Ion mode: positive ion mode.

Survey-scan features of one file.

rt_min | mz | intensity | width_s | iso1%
17.97 | 260.875 | 6.1e1 | 6 | -
17.97 | 261.867 | 4.2e1 | 10 | -
17.97 | 525.699 | 3.7e1 | 9 | -
17.97 | 449.772 | 3.4e1 | 11 | -
17.97 | 136.460 | 3.1e1 | 11 | -
18.01 | 256.863 | 5.6e1 | 11 | -
18.01 | 410.783 | 4.5e1 | 16 | -
18.01 | 445.761 | 3.4e1 | 23 | -
18.01 | 478.688 | 2.9e1 | 12 | -
18.01 | 523.672 | 2.8e1 | 14 | -
18.01 | 291.822 | 2.4e1 | 12 | -
18.02 | 159.967 | 7.3e1 | 17 | -
18.02 | 412.776 | 3.6e1 | 11 | -
18.02 | 155.003 | 3.4e1 | 10 | -
18.02 | 332.859 | 3.2e1 | 9 | -
18.02 | 131.974 | 2.7e1 | 14 | -
18.02 | 477.690 | 2.4e1 | 8 | -
18.02 | 479.677 | 2.4e1 | 6 | -
18.04 | 298.859 | 5.6e1 | 12 | -
18.04 | 443.767 | 4.3e1 | 13 | -
18.04 | 291.873 | 3.0e1 | 7 | -
18.04 | 446.765 | 2.8e1 | 10 | -
18.06 | 130.966 | 1.1e2 | 13 | -
18.06 | 302.854 | 8.5e1 | 15 | -
18.06 | 287.886 | 7.5e1 | 16 | -
18.06 | 441.765 | 3.1e1 | 8 | -
18.06 | 255.854 | 3.0e1 | 9 | -
18.06 | 712.545 | 2.5e1 | 8 | -
18.06 | 518.670 | 2.4e1 | 11 | -
18.07 | 300.858 | 5.5e1 | 12 | -
18.07 | 253.855 | 3.3e1 | 9 | -
18.09 | 145.933 | 9.3e1 | 5 | -
18.09 | 407.751 | 2.6e1 | 27 | -
18.11 | 298.853 | 5.7e1 | 11 | -
18.11 | 261.855 | 4.1e1 | 18 | -
18.11 | 447.756 | 3.3e1 | 13 | -
18.11 | 405.741 | 3.1e1 | 15 | -
18.14 | 142.963 | 4.0e1 | 13 | -
18.19 | 257.852 | 3.8e1 | 7 | -
18.21 | 303.872 | 6.0e1 | 13 | -
